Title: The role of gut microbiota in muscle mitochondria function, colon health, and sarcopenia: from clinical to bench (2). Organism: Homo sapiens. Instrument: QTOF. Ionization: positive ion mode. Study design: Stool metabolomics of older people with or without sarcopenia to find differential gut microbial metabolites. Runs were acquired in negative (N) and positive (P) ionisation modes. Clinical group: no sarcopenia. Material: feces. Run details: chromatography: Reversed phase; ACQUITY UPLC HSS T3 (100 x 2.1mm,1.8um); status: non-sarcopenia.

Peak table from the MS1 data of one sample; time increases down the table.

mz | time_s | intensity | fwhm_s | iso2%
263.1 | 161 | 3.5e2 | 6 | -
166.1 | 161 | 3.1e2 | 2 | -
325.2 | 161 | 6.7e2 | 5 | -
367.1 | 161 | 4.9e2 | 3 | -
313.2 | 161 | 4.0e2 | 3 | -
116.1 | 161 | 3.8e2 | 6 | -
364.1 | 161 | 2.9e2 | 2 | -
498.2 | 161 | 2.8e2 | 2 | -
482.3 | 162 | 1.2e3 | 3 | -
222.2 | 162 | 7.3e2 | 2 | -
93.1 | 162 | 3.0e2 | 8 | -
196.1 | 163 | 1.3e3 | 6 | -
153.1 | 163 | 8.3e2 | 13 | -
141.1 | 163 | 5.3e2 | 6 | -
137.0 | 163 | 3.0e2 | 15 | -
336.2 | 163 | 2.9e2 | 3 | -
155.1 | 163 | 2.8e2 | 6 | -
395.2 | 163 | 3.6e2 | 4 | -
137.1 | 163 | 3.3e2 | 3 | -
359.2 | 164 | 6.9e2 | 4 | -
326.2 | 164 | 4.7e2 | 7 | -
318.2 | 164 | 1.2e3 | 3 | -
295.1 | 164 | 9.0e2 | 3 | -
337.2 | 164 | 6.9e2 | 4 | -
255.1 | 164 | 5.0e2 | 48 | -
181.1 | 164 | 2.9e2 | 14 | -
278.1 | 165 | 1.6e3 | 3 | -
327.2 | 165 | 1.2e3 | 5 | -
215.1 | 165 | 9.7e2 | 5 | -
316.1 | 165 | 8.8e2 | 2 | -
155.1 | 165 | 4.2e2 | 7 | -
72.1 | 165 | 3.5e2 | 5 | -
86.1 | 165 | 9.5e2 | 4 | -
264.1 | 165 | 8.0e2 | 3 | -
180.1 | 165 | 7.1e2 | 2 | -
120.1 | 165 | 7.0e2 | 4 | -
265.2 | 165 | 6.4e2 | 5 | -
95.1 | 165 | 4.4e2 | 26 | -
116.1 | 165 | 4.2e2 | 5 | -
123.1 | 165 | 3.9e2 | 29 | -
79.1 | 165 | 3.9e2 | 6 | -
107.1 | 165 | 3.3e2 | 6 | -
210.1 | 166 | 1.8e3 | 3 | -
152.0 | 166 | 6.1e2 | 4 | -
232.1 | 166 | 5.8e2 | 3 | -
269.1 | 166 | 5.0e2 | 10 | -
113.1 | 166 | 4.6e2 | 27 | -
188.1 | 166 | 4.6e2 | 9 | -
291.1 | 166 | 4.6e2 | 18 | -
184.1 | 166 | 1.2e3 | 2 | -
213.1 | 166 | 6.6e2 | 15 | -
315.1 | 166 | 4.0e2 | 9 | -
263.1 | 167 | 8.3e2 | 6 | -
225.1 | 167 | 3.7e2 | 16 | -
216.1 | 167 | 7.7e2 | 3 | -
279.1 | 167 | 4.9e2 | 4 | -
141.1 | 167 | 4.2e2 | 17 | -
252.2 | 167 | 4.1e2 | 3 | -
518.8 | 167 | 3.2e2 | 2 | -
239.1 | 168 | 1.3e3 | 4 | -
195.1 | 168 | 6.5e2 | 13 | -
332.2 | 168 | 4.9e2 | 4 | -
367.2 | 168 | 4.2e2 | 3 | -
199.2 | 168 | 7.8e2 | 3 | -
300.2 | 168 | 7.5e2 | 4 | -
144.1 | 168 | 3.9e2 | 3 | -
116.1 | 168 | 3.9e2 | 2 | -
127.1 | 168 | 3.3e2 | 8 | -
85.1 | 168 | 2.6e2 | 7 | -
102.1 | 169 | 6.5e2 | 4 | -
293.2 | 169 | 6.1e2 | 4 | -
201.1 | 169 | 5.5e2 | 3 | -
430.3 | 169 | 5.4e2 | 3 | -
201.2 | 169 | 4.9e2 | 2 | -
126.1 | 169 | 7.1e2 | 3 | -
154.1 | 169 | 3.1e2 | 6 | -
186.1 | 170 | 1.8e3 | 3 | -
488.3 | 170 | 1.0e3 | 3 | -
172.1 | 170 | 9.0e2 | 3 | -
136.1 | 170 | 7.4e2 | 3 | -
137.1 | 170 | 6.5e2 | 6 | -
130.2 | 170 | 1.6e3 | 4 | -
146.1 | 170 | 1.3e3 | 4 | -
221.1 | 170 | 1.0e3 | 5 | -
238.1 | 170 | 8.8e2 | 4 | -
322.2 | 170 | 6.0e2 | 4 | -
295.2 | 170 | 5.9e2 | 4 | -
164.1 | 170 | 5.4e2 | 3 | -
248.2 | 170 | 4.7e2 | 3 | -
194.1 | 170 | 4.5e2 | 5 | -
233.2 | 170 | 2.9e2 | 5 | -
225.1 | 171 | 1.0e3 | 2 | -
233.1 | 171 | 7.0e2 | 2 | -
295.1 | 171 | 6.3e2 | 4 | -
241.2 | 171 | 1.7e3 | 3 | -
363.2 | 171 | 1.4e3 | 3 | -
358.2 | 171 | 1.2e3 | 2 | -
243.1 | 171 | 1.2e3 | 5 | -
239.1 | 171 | 8.9e2 | 3 | -
151.1 | 171 | 7.7e2 | 33 | -
302.2 | 171 | 7.1e2 | 4 | -
227.1 | 171 | 4.2e2 | 13 | -
299.1 | 171 | 4.1e2 | 4 | -
293.1 | 171 | 3.3e2 | 7 | -
341.2 | 171 | 2.8e2 | 3 | -
225.1 | 172 | 1.5e3 | 4 | -
210.1 | 172 | 1.4e3 | 2 | -
263.1 | 172 | 8.9e2 | 5 | -
324.2 | 172 | 4.3e2 | 6 | -
175.1 | 172 | 4.2e2 | 6 | -
91.0 | 172 | 3.7e2 | 6 | -
77.0 | 172 | 3.7e2 | 6 | -
126.0 | 172 | 3.0e2 | 7 | -
358.2 | 172 | 1.2e3 | 3 | -
107.0 | 172 | 7.2e2 | 5 | -
288.2 | 172 | 6.7e2 | 5 | -
521.8 | 172 | 5.9e2 | 3 | -
532.8 | 172 | 5.8e2 | 3 | -
197.1 | 172 | 5.3e2 | 10 | -
177.9 | 172 | 4.1e2 | 29 | -
310.2 | 172 | 3.0e2 | 2 | -
383.2 | 173 | 3.6e2 | 2 | -
522.3 | 173 | 3.2e2 | 2 | -
304.1 | 173 | 3.0e2 | 4 | -
109.1 | 173 | 6.0e2 | 47 | -
285.1 | 173 | 3.6e2 | 17 | -
356.2 | 173 | 3.5e2 | 10 | -
308.2 | 173 | 3.0e2 | 2 | -
245.2 | 174 | 1.3e3 | 3 | -
195.1 | 174 | 6.5e2 | 7 | -
282.2 | 174 | 6.4e2 | 2 | -
91.0 | 174 | 3.2e2 | 5 | -
217.2 | 174 | 1.3e3 | 2 | -
354.2 | 174 | 5.2e2 | 6 | -
235.1 | 174 | 3.5e2 | 7 | -
155.1 | 174 | 3.4e2 | 8 | -
157.0 | 175 | 1.8e3 | 2 | -
251.1 | 175 | 5.0e2 | 21 | -
175.0 | 175 | 4.7e2 | 5 | -
323.2 | 175 | 4.3e2 | 9 | -
305.1 | 175 | 3.7e2 | 3 | -
97.1 | 175 | 3.7e2 | 40 | -
208.1 | 175 | 3.6e2 | 5 | -
303.1 | 175 | 7.4e2 | 5 | -
160.1 | 175 | 7.3e2 | 4 | -
279.1 | 175 | 5.1e2 | 4 | -
165.1 | 175 | 4.4e2 | 23 | -
102.1 | 175 | 3.2e2 | 7 | -
104.1 | 176 | 9.3e2 | 3 | -
331.2 | 176 | 6.9e2 | 4 | -
144.1 | 176 | 6.7e2 | 5 | -
202.1 | 176 | 3.8e2 | 2 | -
257.2 | 176 | 3.5e2 | 2 | -
171.1 | 176 | 1.0e3 | 4 | -
278.2 | 176 | 4.8e2 | 6 | -
207.1 | 176 | 3.9e2 | 3 | -
116.1 | 176 | 3.6e2 | 10 | -
313.2 | 176 | 3.5e2 | 7 | -
126.1 | 176 | 3.2e2 | 2 | -
263.1 | 177 | 1.4e3 | 5 | -
169.1 | 177 | 1.0e3 | 11 | -
215.1 | 177 | 6.8e2 | 11 | -
341.2 | 177 | 4.4e2 | 7 | -
541.3 | 177 | 3.6e2 | 3 | -
274.2 | 177 | 2.7e2 | 3 | -
231.2 | 177 | 1.2e3 | 2 | -
162.1 | 177 | 8.4e2 | 3 | -
208.1 | 177 | 6.0e2 | 3 | -
243.1 | 177 | 5.8e2 | 3 | -
206.1 | 177 | 5.1e2 | 2 | -
269.1 | 177 | 4.9e2 | 9 | -
230.0 | 177 | 4.5e2 | 2 | -
72.0 | 177 | 4.0e2 | 6 | -
160.1 | 177 | 3.7e2 | 5 | -
166.1 | 178 | 9.8e2 | 3 | -
184.1 | 178 | 7.5e2 | 3 | -
172.1 | 178 | 6.0e2 | 3 | -
239.1 | 178 | 4.4e2 | 13 | -
71.0 | 178 | 3.0e2 | 5 | -
159.0 | 178 | 1.6e3 | 37 | -
157.0 | 178 | 1.5e3 | 2 | -
336.2 | 178 | 1.3e3 | 1 | -
213.1 | 178 | 6.4e2 | 11 | -
321.2 | 178 | 5.5e2 | 10 | -
153.1 | 179 | 8.6e2 | 16 | -
130.2 | 179 | 6.2e2 | 4 | -
167.1 | 179 | 5.9e2 | 16 | -
139.1 | 179 | 5.8e2 | 5 | -
209.1 | 179 | 5.4e2 | 17 | -
77.0 | 179 | 3.2e2 | 11 | -
310.2 | 179 | 2.9e2 | 4 | -
120.1 | 179 | 6.2e2 | 5 | -
218.2 | 179 | 5.6e2 | 4 | -
133.1 | 179 | 4.7e2 | 3 | -
136.1 | 179 | 3.8e2 | 4 | -
342.2 | 179 | 3.8e2 | 6 | -
72.1 | 179 | 2.6e2 | 3 | -
260.1 | 180 | 1.1e3 | 3 | -
273.1 | 180 | 9.9e2 | 2 | -
127.1 | 180 | 4.3e2 | 9 | -
